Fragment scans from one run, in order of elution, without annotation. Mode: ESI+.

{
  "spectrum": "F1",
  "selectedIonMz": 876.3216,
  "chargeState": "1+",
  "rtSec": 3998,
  "data": {"184.0656": 62,"311.1331": 6,"490.4576": 7,"492.5161": 12,"493.4531": 13,"568.6028": 7,"577.8149": 14,"601.6709": 20,"602.6662": 30,"606.8558": 10,"637.5542": 10,"640.6226": 10,"691.8483": 12,"692.7633": 7,"693.7241": 16,"734.7480": 10,"735.7820": 64,"771.7836": 6,"789.8564": 8,"791.6454": 8,"815.8798": 21,"816.7515": 56,"817.7671": 100,"823.6771": 7,"833.6841": 39,"857.8181": 39,"858.8978": 45,"859.9919": 8}
}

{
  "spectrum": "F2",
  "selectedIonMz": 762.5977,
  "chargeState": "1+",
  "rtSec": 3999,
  "data": {"183.9829": 100,"184.9813": 6,"577.5433": 6,"621.6473": 5,"744.8704": 4,"745.7382": 3}
}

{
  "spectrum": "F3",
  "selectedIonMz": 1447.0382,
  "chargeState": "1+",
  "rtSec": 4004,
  "data": {"575.5447": 15,"577.5480": 10,"599.7274": 7,"603.6215": 9,"719.5402": 9,"825.6846": 9,"827.5472": 7,"844.7415": 7,"845.6576": 15,"847.5325": 22,"849.7126": 13,"853.6461": 31,"855.5670": 31,"871.5492": 100,"873.5349": 78,"874.2699": 16,"875.4816": 12,"881.0002": 6,"881.6321": 10,"898.5541": 8,"899.7117": 19,"901.5746": 16,"1193.8540": 9,"1270.1721": 6,"1318.2759": 9,"1403.3896": 6,"1430.1514": 11,"1447.0438": 20}
}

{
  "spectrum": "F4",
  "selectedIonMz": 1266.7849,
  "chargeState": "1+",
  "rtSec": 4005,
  "data": {"354.3495": 15,"509.3802": 18,"565.5853": 15,"578.9650": 21,"588.4522": 27,"612.7733": 16,"641.5599": 18,"643.6328": 42,"663.8077": 23,"668.6783": 18,"684.5929": 25,"685.8405": 18,"690.6626": 17,"717.6436": 19,"883.0570": 17,"943.0941": 19,"966.1235": 17,"1016.9956": 21,"1042.9799": 29,"1056.3633": 18,"1092.2572": 15,"1094.9598": 17,"1164.3174": 15,"1165.9674": 26,"1180.3839": 15,"1208.0331": 45,"1241.2114": 22,"1249.9891": 100}
}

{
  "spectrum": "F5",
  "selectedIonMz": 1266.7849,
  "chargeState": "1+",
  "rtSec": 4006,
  "data": {"429.4131": 17,"511.4496": 19,"615.8131": 16,"637.5020": 18,"639.7282": 25,"643.7640": 14,"655.8606": 19,"661.7303": 17,"664.5646": 21,"675.6854": 13,"676.6724": 17,"690.8415": 18,"730.0861": 16,"824.8032": 19,"898.7239": 13,"907.8465": 18,"1047.6456": 15,"1091.0345": 16,"1095.2040": 13,"1126.1965": 19,"1181.5413": 16,"1205.0981": 19,"1206.4146": 32,"1207.1217": 25,"1209.3284": 23,"1237.3885": 13,"1248.1521": 29,"1249.3131": 100}
}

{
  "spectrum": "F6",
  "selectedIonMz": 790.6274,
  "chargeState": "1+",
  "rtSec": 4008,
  "data": {"183.9912": 100,"185.0087": 12,"605.6815": 24,"649.6708": 4,"666.7353": 9,"771.7739": 3,"772.8189": 4}
}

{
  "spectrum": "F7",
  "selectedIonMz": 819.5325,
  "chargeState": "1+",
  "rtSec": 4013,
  "data": {"124.9997": 6,"184.0734": 100,"185.0770": 20,"186.0774": 9}
}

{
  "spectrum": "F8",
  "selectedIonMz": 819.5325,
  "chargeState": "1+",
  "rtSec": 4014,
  "data": {"184.0283": 33,"186.1147": 7,"255.2087": 4,"322.0961": 14,"462.4720": 5,"478.5657": 12,"504.5149": 8,"505.5406": 6,"519.8458": 4,"628.0180": 5,"633.8154": 6,"634.7390": 46,"636.7697": 5,"677.8018": 8,"678.8445": 21,"722.8597": 4,"759.7863": 14,"760.7845": 100,"761.8317": 6,"763.7682": 14,"776.7552": 5,"787.3804": 5,"790.1796": 9,"790.9796": 5,"801.0754": 19,"802.0044": 59,"802.9092": 23,"810.7365": 22}
}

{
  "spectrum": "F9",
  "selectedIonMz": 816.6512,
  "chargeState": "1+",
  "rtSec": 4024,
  "data": {"184.0123": 100,"184.9990": 17,"186.0002": 4,"676.7784": 20,"757.7896": 4,"758.6945": 8,"799.8350": 16}
}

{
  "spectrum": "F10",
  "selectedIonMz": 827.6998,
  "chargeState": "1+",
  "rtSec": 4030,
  "data": {"184.0051": 100,"767.7153": 4,"768.7184": 5,"809.8692": 28}
}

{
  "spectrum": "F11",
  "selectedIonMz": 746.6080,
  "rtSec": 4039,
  "data": {"183.9773": 100,"605.6082": 64,"728.7888": 9,"729.6459": 4}
}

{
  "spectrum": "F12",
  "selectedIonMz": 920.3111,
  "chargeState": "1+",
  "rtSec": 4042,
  "data": {"147.0658": 9,"149.0450": 51,"167.0556": 9,"207.0326": 15,"209.0119": 5,"221.0846": 100,"225.0432": 74,"239.0952": 39,"281.0514": 40,"285.0097": 4,"295.1033": 24,"299.0621": 36,"313.1138": 3,"355.0704": 13,"369.1223": 8}
}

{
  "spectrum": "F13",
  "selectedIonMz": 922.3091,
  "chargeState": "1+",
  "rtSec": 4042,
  "data": {"147.0658": 10,"149.0449": 58,"150.0437": 6,"151.0417": 6,"167.0556": 10,"207.0324": 14,"209.0129": 5,"221.0845": 100,"222.0851": 22,"223.0809": 17,"225.0432": 75,"226.0431": 17,"227.0391": 12,"239.0950": 37,"240.0958": 9,"241.0918": 6,"281.0512": 33,"282.0516": 11,"283.0489": 11,"295.1033": 19,"296.1039": 6,"297.1001": 7,"299.0619": 29,"300.0621": 12,"301.0589": 9,"355.0704": 9,"357.0690": 6,"369.1219": 5}
}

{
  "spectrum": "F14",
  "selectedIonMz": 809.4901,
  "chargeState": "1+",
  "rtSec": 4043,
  "data": {"340.0831": 15,"435.5254": 100,"749.8949": 4,"750.7469": 14,"791.9402": 4,"792.5786": 11}
}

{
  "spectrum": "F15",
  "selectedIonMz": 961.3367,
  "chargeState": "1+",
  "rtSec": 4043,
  "data": {"289.2568": 4,"524.8359": 5,"526.4229": 5,"652.9352": 8,"654.1543": 5,"741.9513": 3,"778.8771": 5,"781.7401": 3,"796.9016": 5,"818.7195": 3,"819.5610": 6,"830.6985": 5,"842.5423": 3,"875.6873": 10,"876.7552": 10,"898.5234": 3,"901.0795": 7,"902.0106": 13,"916.3737": 7,"924.8090": 3,"925.9418": 14,"927.0560": 6,"931.1481": 5,"943.8488": 100,"944.9802": 57}
}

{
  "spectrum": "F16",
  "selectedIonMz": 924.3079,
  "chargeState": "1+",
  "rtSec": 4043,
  "data": {"147.0656": 14,"149.0448": 82,"150.0438": 12,"151.0415": 24,"167.0556": 12,"207.0324": 19,"208.0319": 6,"209.0127": 9,"209.0272": 8,"221.0843": 100,"222.0849": 39,"223.0808": 47,"225.0430": 94,"226.0430": 37,"227.0394": 47,"228.0399": 6,"239.0948": 38,"240.0950": 16,"241.0918": 19,"281.0509": 35,"282.0515": 19,"283.0486": 25,"284.0498": 6,"285.0093": 6,"299.0619": 25,"300.0630": 19,"301.0591": 22,"302.0585": 6}
}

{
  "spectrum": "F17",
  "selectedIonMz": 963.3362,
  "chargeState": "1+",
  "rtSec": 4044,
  "data": {"337.3661": 19,"370.3406": 20,"391.3268": 17,"634.4039": 19,"653.3686": 15,"661.0925": 57,"662.9239": 20,"780.8246": 20,"794.0359": 22,"824.6116": 17,"826.1651": 16,"836.8849": 35,"851.0741": 18,"859.6174": 22,"874.7609": 17,"875.8448": 17,"878.7886": 38,"882.1151": 24,"889.5278": 15,"899.6962": 15,"902.7845": 47,"918.5179": 17,"919.9406": 17,"923.9656": 22,"928.8780": 34,"945.0962": 22,"945.9193": 100,"947.0220": 27}
}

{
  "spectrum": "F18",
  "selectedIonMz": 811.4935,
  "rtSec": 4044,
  "data": {"146.9817": 30,"184.0733": 100,"185.0766": 6,"605.5487": 9,"606.5551": 5,"627.5258": 24,"627.5926": 15,"628.5320": 13,"751.4932": 10,"751.6048": 13,"752.5020": 7,"752.6116": 9}
}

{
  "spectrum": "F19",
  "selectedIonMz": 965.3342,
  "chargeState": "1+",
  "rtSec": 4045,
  "data": {"253.0800": 13,"420.2718": 12,"456.4913": 15,"500.6024": 25,"535.6747": 14,"596.2615": 12,"636.7628": 14,"637.6979": 12,"656.5980": 15,"657.8251": 12,"683.7729": 40,"689.5040": 14,"744.5148": 12,"780.4244": 14,"781.5407": 27,"824.5276": 29,"837.0284": 12,"864.1152": 12,"879.5588": 33,"881.8912": 26,"892.6860": 13,"901.7103": 24,"905.3760": 71,"906.3785": 32,"929.4102": 18,"933.4569": 12,"947.1954": 92,"948.0590": 100}
}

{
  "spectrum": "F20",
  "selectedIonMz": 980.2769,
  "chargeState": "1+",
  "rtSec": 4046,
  "data": {"147.0656": 15,"149.0448": 87,"167.0555": 13,"207.0323": 13,"209.0105": 4,"221.0844": 91,"225.0431": 63,"239.0951": 44,"266.9989": 13,"281.0511": 100,"285.0098": 36,"295.1030": 6,"299.0619": 88,"324.9862": 7,"326.9650": 9,"341.0175": 89,"344.9763": 20,"355.0701": 100,"359.0284": 88,"400.9850": 19,"415.0367": 55,"418.9939": 7,"429.0887": 28,"475.0036": 8}
}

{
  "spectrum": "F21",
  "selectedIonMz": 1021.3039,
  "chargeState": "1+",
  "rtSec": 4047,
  "data": {"331.0530": 3,"389.9683": 14,"496.6818": 79,"497.6980": 72,"499.3648": 3,"524.6960": 89,"525.6528": 100,"559.7440": 3,"627.7637": 4,"644.8741": 5,"659.9302": 5,"679.2816": 3,"837.9874": 4,"838.8368": 12,"839.9534": 3,"889.9185": 3,"960.6840": 3,"961.7078": 28,"962.8304": 35,"977.1057": 3,"1003.1487": 15,"1003.9642": 16}
}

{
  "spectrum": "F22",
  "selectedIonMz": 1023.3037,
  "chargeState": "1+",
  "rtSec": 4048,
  "data": {"311.0065": 19,"323.1850": 16,"390.2122": 16,"413.4144": 21,"485.4627": 40,"498.7914": 58,"499.7693": 40,"618.7130": 14,"629.5945": 21,"655.5746": 14,"663.9206": 23,"749.5817": 14,"752.8143": 22,"754.0131": 47,"810.7259": 27,"821.8098": 19,"853.9148": 13,"870.2321": 16,"917.2680": 20,"918.1126": 18,"938.5792": 32,"963.8494": 100,"964.9285": 31,"976.9492": 14,"978.8198": 24,"1005.2651": 30,"1006.1265": 69,"1006.9880": 40}
}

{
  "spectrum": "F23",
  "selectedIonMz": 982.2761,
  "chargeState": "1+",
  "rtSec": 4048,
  "data": {"147.0658": 15,"149.0447": 94,"167.0557": 14,"221.0843": 92,"222.0859": 19,"223.0809": 14,"225.0429": 61,"239.0954": 39,"281.0510": 100,"282.0519": 30,"283.0485": 22,"285.0094": 31,"299.0618": 74,"300.0621": 29,"301.0598": 23,"341.0176": 62,"342.0189": 30,"343.0157": 26,"355.0699": 75,"356.0701": 36,"357.0662": 35,"359.0288": 64,"360.0292": 35,"361.0255": 28,"415.0371": 35,"416.0385": 15,"417.0363": 20,"429.0888": 17}
}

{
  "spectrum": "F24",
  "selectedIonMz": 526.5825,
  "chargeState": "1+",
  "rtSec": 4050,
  "data": {"507.8749": 100}
}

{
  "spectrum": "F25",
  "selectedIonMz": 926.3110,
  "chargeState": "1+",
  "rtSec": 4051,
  "data": {"147.0658": 15,"149.0449": 77,"150.0440": 18,"151.0417": 37,"167.0553": 17,"184.0735": 82,"207.0317": 13,"221.0845": 100,"222.0848": 56,"223.0809": 86,"224.0823": 24,"225.0431": 83,"226.0431": 43,"227.0395": 68,"228.0394": 18,"239.0952": 36,"240.0955": 21,"241.0917": 31,"281.0512": 25,"282.0518": 15,"283.0489": 36,"284.0495": 17,"285.0454": 12,"297.1006": 18,"299.0612": 19,"300.0633": 18,"301.0598": 31,"302.0593": 17}
}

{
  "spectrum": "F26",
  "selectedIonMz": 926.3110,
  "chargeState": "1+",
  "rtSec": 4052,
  "data": {"207.0538": 14,"209.0325": 19,"221.0687": 57,"222.0802": 33,"223.0672": 62,"224.0562": 26,"225.0762": 26,"227.0225": 25,"281.0888": 22,"282.0765": 14,"283.0591": 24,"284.1444": 14,"285.1921": 12,"295.0893": 31,"296.1180": 30,"297.1237": 78,"298.1741": 28,"299.1032": 31,"369.2017": 26,"370.1605": 39,"371.1758": 100,"372.1585": 65,"373.1793": 51,"627.6147": 13,"865.8411": 29,"866.7788": 34,"907.9091": 34,"909.0799": 66}
}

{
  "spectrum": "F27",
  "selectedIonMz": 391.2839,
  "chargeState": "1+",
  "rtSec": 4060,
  "data": {"71.0777": 13,"113.0503": 28,"148.9913": 100,"167.0033": 27,"261.1032": 17,"279.1343": 94,"373.3672": 4}
}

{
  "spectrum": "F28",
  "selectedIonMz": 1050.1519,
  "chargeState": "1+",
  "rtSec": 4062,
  "data": {"268.3002": 13,"269.3036": 10,"296.3314": 13,"297.3348": 10,"506.5662": 4,"507.5694": 7,"508.5726": 4,"524.5767": 47,"525.5801": 100,"526.5832": 56,"527.5867": 3}
}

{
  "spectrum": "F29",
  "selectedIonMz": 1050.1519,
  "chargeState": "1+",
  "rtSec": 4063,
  "data": {"524.7809": 57,"525.6900": 100,"526.6271": 44}
}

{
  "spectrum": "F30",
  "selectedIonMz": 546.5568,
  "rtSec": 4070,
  "data": {"95.0856": 1,"292.2575": 1,"293.2690": 21,"294.2759": 3,"321.3001": 19,"322.3087": 3,"531.5363": 3,"546.5578": 100}
}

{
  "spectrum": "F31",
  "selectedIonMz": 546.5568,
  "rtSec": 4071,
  "data": {"250.2957": 4,"264.3065": 3,"265.2097": 4,"276.2680": 5,"292.3000": 4,"293.2537": 30,"294.3398": 82,"320.3477": 4,"321.3398": 55,"322.2843": 100,"323.3141": 5,"338.7364": 6,"427.2589": 5,"447.5317": 3,"471.6694": 3,"473.7883": 4,"486.5346": 7,"500.4768": 4,"501.5956": 4,"514.6569": 3,"528.5516": 37,"529.5587": 65,"531.6432": 8,"538.3265": 4}
}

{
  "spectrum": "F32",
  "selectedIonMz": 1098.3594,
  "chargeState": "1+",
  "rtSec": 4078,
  "data": {"149.0447": 19,"207.0324": 20,"209.0120": 15,"221.0847": 17,"223.0639": 50,"225.0432": 100,"227.0215": 3,"239.0954": 6,"251.0948": 27,"281.0506": 14,"299.0618": 15,"345.2010": 3,"487.3628": 5,"490.3091": 5}
}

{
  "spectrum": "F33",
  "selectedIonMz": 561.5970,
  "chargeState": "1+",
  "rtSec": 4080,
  "data": {"123.0208": 5,"137.0981": 5,"151.0671": 7,"165.1291": 8,"179.1544": 4,"193.1951": 7,"207.1343": 4,"249.2713": 5,"277.3492": 4,"281.3040": 4,"291.3589": 3,"323.3546": 6,"361.3710": 4,"375.4255": 3,"393.3956": 14,"407.4991": 7,"435.5332": 8,"449.5065": 10,"463.5479": 12,"477.5215": 10,"505.6043": 9,"525.6531": 6,"543.6434": 100,"544.5768": 6}
}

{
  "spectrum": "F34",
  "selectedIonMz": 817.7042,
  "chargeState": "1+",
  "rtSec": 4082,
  "data": {"183.9965": 100,"184.9727": 24,"185.9612": 7,"799.8057": 24}
}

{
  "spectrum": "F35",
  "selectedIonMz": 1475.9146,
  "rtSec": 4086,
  "data": {"575.8444": 20,"577.6816": 17,"599.7084": 13,"601.6877": 16,"603.6165": 47,"635.2674": 22,"719.4338": 24,"745.6649": 14,"849.5657": 53,"855.4807": 56,"857.6450": 14,"871.6213": 27,"872.5508": 14,"873.5798": 65,"875.6527": 65,"881.6243": 46,"882.5068": 19,"883.5980": 24,"898.8019": 13,"899.6843": 100,"901.5762": 15,"919.6212": 19,"1193.6842": 14,"1219.8494": 19,"1309.4955": 16,"1369.1417": 15,"1416.0518": 25,"1458.2174": 52}
}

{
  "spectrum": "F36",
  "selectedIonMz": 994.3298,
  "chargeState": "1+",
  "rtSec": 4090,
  "data": {"147.0657": 9,"149.0449": 56,"150.0444": 6,"167.0551": 8,"207.0325": 18,"209.0108": 3,"221.0845": 100,"222.0846": 24,"225.0432": 80,"226.0435": 18,"239.0952": 40,"240.0953": 9,"281.0514": 36,"282.0520": 16,"285.0108": 3,"295.1029": 14,"296.1049": 8,"299.0620": 38,"300.0617": 11,"341.0173": 3,"355.0712": 9,"356.0721": 5,"369.1227": 6}
}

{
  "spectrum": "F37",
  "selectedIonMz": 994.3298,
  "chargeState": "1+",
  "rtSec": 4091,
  "data": {"147.0657": 9,"149.0448": 49,"167.0553": 8,"207.0324": 15,"209.0120": 7,"221.0844": 100,"225.0430": 78,"239.0950": 37,"281.0511": 38,"285.0099": 4,"295.1030": 17,"299.0619": 34,"341.0185": 3,"355.0703": 13,"369.1220": 6}
}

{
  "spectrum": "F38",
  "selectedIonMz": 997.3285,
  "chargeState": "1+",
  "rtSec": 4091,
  "data": {"147.0656": 12,"149.0449": 65,"150.0435": 11,"151.0425": 7,"167.0549": 10,"207.0327": 17,"221.0845": 100,"222.0851": 31,"223.0814": 19,"224.0832": 5,"225.0430": 69,"226.0431": 28,"227.0392": 20,"239.0953": 38,"240.0956": 15,"241.0910": 7,"281.0515": 27,"282.0522": 16,"283.0489": 13,"285.0107": 4,"295.1039": 12,"296.1062": 11,"297.0994": 6,"299.0616": 28,"300.0625": 17,"301.0587": 13,"355.0645": 5,"356.0662": 4}
}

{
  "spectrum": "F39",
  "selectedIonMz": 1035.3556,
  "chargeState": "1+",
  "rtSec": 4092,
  "data": {"307.2825": 11,"394.4506": 13,"430.6636": 9,"459.4510": 19,"510.6985": 77,"511.8018": 71,"524.7351": 100,"525.7745": 65,"645.8343": 16,"648.5321": 10,"731.6649": 8,"749.6585": 8,"751.8637": 13,"768.8237": 24,"771.7906": 12,"821.0915": 14,"836.9581": 10,"947.5795": 13,"950.8477": 10,"972.6683": 13,"974.0881": 12,"976.1011": 28,"977.1967": 27,"992.9117": 13,"1003.1347": 19,"1017.1607": 26,"1018.3455": 26,"1026.6392": 13}
}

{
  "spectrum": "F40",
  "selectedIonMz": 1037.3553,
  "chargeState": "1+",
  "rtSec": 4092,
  "data": {"386.4138": 37,"431.7444": 10,"512.8655": 16,"769.7023": 20,"783.9072": 18,"809.9963": 25,"851.9988": 80,"855.7194": 52,"893.9594": 28,"907.9941": 17,"910.0923": 10,"921.0466": 39,"936.1721": 27,"942.0807": 27,"951.2433": 11,"977.9553": 28,"981.9991": 28,"992.8029": 7,"1002.0182": 46,"1004.9051": 54,"1007.9295": 34,"1019.0918": 100,"1020.3071": 68}
}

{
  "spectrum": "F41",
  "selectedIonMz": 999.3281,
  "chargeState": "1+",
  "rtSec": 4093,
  "data": {"147.0656": 13,"149.0448": 70,"150.0437": 14,"151.0414": 25,"167.0554": 14,"207.0324": 19,"209.0282": 10,"221.0844": 100,"222.0850": 52,"223.0808": 55,"224.0822": 16,"225.0429": 78,"226.0431": 37,"227.0391": 41,"239.0950": 38,"240.0960": 20,"241.0912": 19,"281.0513": 29,"282.0511": 21,"283.0481": 27,"284.0486": 11,"295.1035": 14,"296.1048": 10,"297.1003": 10,"299.0616": 25,"300.0617": 16,"301.0588": 25,"302.0596": 10}
}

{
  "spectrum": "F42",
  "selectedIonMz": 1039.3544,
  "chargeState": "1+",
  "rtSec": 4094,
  "data": {"412.2996": 19,"436.3682": 35,"464.3004": 33,"475.3190": 22,"603.6353": 44,"604.6469": 41,"634.5680": 18,"641.3266": 23,"698.5375": 20,"724.6591": 21,"787.1266": 17,"792.9694": 20,"811.7994": 26,"879.7987": 31,"897.7225": 27,"908.1459": 26,"951.2296": 29,"979.1010": 58,"980.3795": 100,"981.9988": 18,"986.7986": 21,"992.0940": 22,"997.9213": 26,"1003.3901": 80,"1004.9831": 25,"1021.0185": 96,"1022.0196": 88,"1023.1422": 24}
}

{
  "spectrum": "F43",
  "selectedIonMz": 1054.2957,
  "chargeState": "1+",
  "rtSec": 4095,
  "data": {"147.0659": 13,"149.0447": 82,"167.0555": 13,"207.0322": 11,"221.0842": 95,"222.0846": 22,"225.0429": 63,"226.0434": 10,"239.0948": 39,"266.9987": 18,"281.0511": 77,"282.0516": 28,"285.0093": 43,"286.0092": 13,"299.0617": 76,"300.0618": 26,"326.9662": 8,"341.0172": 52,"342.0180": 26,"344.9758": 18,"355.0699": 100,"356.0699": 45,"359.0284": 54,"360.0287": 27,"400.9843": 16,"415.0367": 31,"416.0371": 19,"430.0888": 8}
}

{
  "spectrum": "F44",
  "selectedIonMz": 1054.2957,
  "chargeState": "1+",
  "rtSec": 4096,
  "data": {"147.0657": 17,"149.0450": 100,"167.0555": 17,"207.0327": 17,"209.0119": 9,"221.0846": 93,"225.0432": 81,"227.0226": 3,"239.0952": 39,"265.0198": 8,"266.9993": 26,"268.9786": 6,"281.0514": 92,"283.0303": 8,"285.0099": 74,"299.0620": 88,"324.9868": 14,"326.9664": 17,"341.0180": 57,"342.9949": 3,"344.9769": 35,"355.0704": 54,"359.0289": 56,"400.9849": 30,"415.0373": 18,"418.9960": 12,"460.9524": 6,"534.9740": 3}
}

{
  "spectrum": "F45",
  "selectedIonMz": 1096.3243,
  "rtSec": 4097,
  "data": {"491.5477": 12,"572.8430": 10,"603.8198": 15,"605.7050": 11,"625.7699": 12,"764.7999": 9,"786.1151": 9,"823.8643": 9,"868.9152": 8,"880.1608": 11,"907.1467": 9,"913.8793": 9,"953.6099": 14,"966.0627": 9,"981.0062": 9,"1006.2153": 9,"1008.0280": 10,"1032.2183": 8,"1034.5203": 15,"1036.0989": 31,"1037.0642": 14,"1037.9600": 18,"1039.1498": 14,"1060.0854": 12,"1061.1111": 22,"1064.0325": 12,"1078.0791": 100,"1079.0946": 54}
}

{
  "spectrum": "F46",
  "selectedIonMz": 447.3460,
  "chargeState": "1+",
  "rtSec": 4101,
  "data": {"85.0661": 19,"99.0524": 19,"141.0617": 80,"148.9719": 5,"288.2393": 9,"289.1370": 100,"307.1917": 33}
}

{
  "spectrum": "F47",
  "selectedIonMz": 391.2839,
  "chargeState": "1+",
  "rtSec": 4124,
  "data": {"71.0104": 12,"113.0332": 31,"148.9263": 100,"166.9559": 20,"260.9660": 15,"279.1151": 90}
}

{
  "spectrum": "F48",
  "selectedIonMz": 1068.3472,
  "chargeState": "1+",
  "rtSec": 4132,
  "data": {"147.0657": 9,"149.0448": 54,"150.0440": 5,"167.0555": 8,"207.0322": 15,"208.0325": 3,"209.0113": 6,"221.0844": 100,"222.0850": 20,"225.0430": 81,"226.0433": 16,"227.0223": 3,"239.0950": 37,"240.0955": 8,"281.0511": 38,"282.0517": 13,"285.0109": 6,"295.1030": 12,"296.1037": 4,"299.0619": 31,"300.0625": 10,"355.0706": 10,"356.0714": 4,"359.0292": 4,"369.1210": 4}
}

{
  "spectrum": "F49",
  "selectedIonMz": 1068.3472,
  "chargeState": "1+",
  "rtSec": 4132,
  "data": {"147.0657": 9,"149.0449": 49,"167.0555": 8,"207.0325": 17,"209.0116": 6,"221.0845": 100,"225.0431": 83,"239.0951": 40,"281.0513": 39,"285.0094": 5,"295.1032": 18,"299.0619": 36,"341.0172": 3,"355.0703": 13,"359.0290": 4,"369.1218": 5}
}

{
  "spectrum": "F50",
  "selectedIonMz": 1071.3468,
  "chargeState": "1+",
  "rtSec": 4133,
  "data": {"147.0657": 8,"149.0449": 65,"150.0440": 9,"151.0416": 8,"167.0556": 11,"207.0323": 17,"209.0119": 8,"221.0844": 100,"222.0849": 35,"223.0811": 24,"225.0430": 82,"226.0432": 25,"227.0392": 17,"239.0949": 37,"240.0958": 14,"241.0918": 8,"281.0511": 33,"282.0516": 19,"283.0483": 12,"285.0087": 4,"295.1036": 13,"296.1025": 7,"299.0619": 31,"300.0616": 15,"301.0590": 12,"355.0705": 9,"356.0724": 5,"357.0702": 4}
}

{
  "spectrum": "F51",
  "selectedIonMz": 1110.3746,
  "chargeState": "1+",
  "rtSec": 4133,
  "data": {"290.6791": 20,"494.1924": 23,"499.5404": 20,"505.6556": 13,"528.6586": 12,"559.4258": 31,"561.6901": 21,"585.7457": 18,"639.6057": 14,"720.8856": 42,"723.7008": 25,"750.8511": 22,"834.9703": 23,"838.8853": 50,"854.9581": 11,"870.8071": 11,"960.2619": 12,"1006.1439": 18,"1021.8359": 77,"1023.3732": 27,"1032.1897": 13,"1039.2863": 30,"1047.8474": 12,"1057.4469": 19,"1066.8483": 15,"1075.6779": 19,"1092.1707": 100,"1093.7125": 56}
}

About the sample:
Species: Homo sapiens
Instrument: LTQ Orbitrap Velos
Method: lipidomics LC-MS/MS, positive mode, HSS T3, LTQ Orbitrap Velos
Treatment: mock infection (no virus)
Material: primary lung fibroblasts
Time: 12 h
Data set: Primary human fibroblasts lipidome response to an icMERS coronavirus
